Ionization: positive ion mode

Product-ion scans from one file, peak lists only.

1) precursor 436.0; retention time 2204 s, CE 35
254.2 32
265.2 40
320.2 37
347.7 55
363.4 43
364.0 34
364.9 29
375.0 32
377.8 32
380.7 44
390.8 43
391.8 41
392.5 38
394.0 43
409.8 72
417.4 100
418.1 60
419.1 55
420.7 42
426.6 79
427.5 83
436.1 91

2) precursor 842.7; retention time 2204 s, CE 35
255.2 11
272.2 13
282.1 4
320.1 4
353.1 6
368.3 5
385.4 7
436.3 41
454.3 16
472.4 11
482.3 6
508.3 4
535.3 36
553.4 27
571.4 15
654.4 5
672.6 6
780.7 8
798.6 68
799.6 7
824.7 100
825.6 23

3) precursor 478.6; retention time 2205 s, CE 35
351.0 22
406.0 52
406.8 25
409.9 39
410.9 48
414.3 25
416.3 27
418.5 37
419.4 26
422.0 20
433.2 25
434.2 87
435.1 40
460.0 68
461.0 51
462.8 53
463.9 33
466.1 22
467.8 34
469.1 100
470.0 62
478.8 45

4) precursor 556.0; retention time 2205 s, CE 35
186.1 11
204.1 79
231.0 13
317.3 79
345.1 15
388.9 13
399.9 12
441.0 79
445.3 59
465.9 12
482.1 14
483.2 15
484.1 18
488.1 11
491.1 23
492.1 12
496.1 16
500.9 15
537.9 60
538.6 69
546.3 37
547.1 100

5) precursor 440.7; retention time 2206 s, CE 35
361.5 1
365.4 1
371.1 4
373.9 2
379.7 17
380.3 2
383.5 1
395.1 1
395.8 3
400.9 3
401.9 22
422.3 4
423.0 5
425.9 10
431.9 100
440.4 1

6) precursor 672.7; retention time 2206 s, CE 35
255.2 29
270.2 6
272.2 8
368.4 5
383.3 5
385.3 4
454.2 6
455.5 3
472.5 8
593.7 5
598.8 3
599.7 3
601.3 3
607.4 3
610.8 4
628.5 100
630.6 3
654.5 33
655.6 17
656.7 4
660.7 4
663.0 8

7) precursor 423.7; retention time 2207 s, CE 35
273.2 1
306.1 1
307.2 5
337.6 2
338.6 3
345.2 1
353.3 2
354.3 1
355.3 1
379.2 1
385.0 1
396.0 2
405.5 2
406.3 4
414.5 100

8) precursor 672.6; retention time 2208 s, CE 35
212.0 5
255.1 32
270.2 5
272.2 13
383.3 5
385.4 6
454.5 4
472.3 6
593.5 5
594.5 4
597.2 4
598.1 5
610.3 6
611.7 10
628.5 100
629.5 4
630.5 4
654.1 21
654.7 31
655.5 19
657.4 5
663.1 17

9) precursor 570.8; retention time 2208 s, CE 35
255.1 59
272.2 25
439.3 32
443.8 22
445.3 23
453.7 30
454.4 100
476.9 64
481.0 33
496.9 58
506.8 26
511.0 20
525.9 20
526.9 21
552.1 38
553.0 47
553.6 99
554.5 32
555.9 28
558.4 30
561.3 63
562.0 87

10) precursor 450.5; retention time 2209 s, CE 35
272.1 14
322.1 5
323.1 6
327.5 4
365.0 35
365.8 8
383.1 10
384.1 3
385.2 9
389.9 3
390.7 5
406.0 4
409.0 3
410.0 4
432.0 11
433.0 5
435.0 93
435.8 23
438.5 3
441.1 100
441.8 21
442.4 6

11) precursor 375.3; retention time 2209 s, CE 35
118.8 21
235.7 16
247.9 100
249.0 17
265.9 17
300.5 17
303.1 18
305.4 18
311.1 21
317.4 15
318.8 30
331.0 61
332.1 38
348.6 42
349.6 19
357.0 34
359.8 15
361.3 23
366.1 67
366.8 20
367.9 17
369.3 18

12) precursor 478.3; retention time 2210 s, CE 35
362.7 25
369.9 22
404.1 24
405.0 24
405.9 34
407.0 45
410.7 58
411.6 23
414.9 24
416.8 32
419.4 27
420.5 31
433.1 31
433.8 74
434.9 43
437.1 29
460.2 78
461.2 58
463.6 49
466.9 21
469.0 100
469.8 37
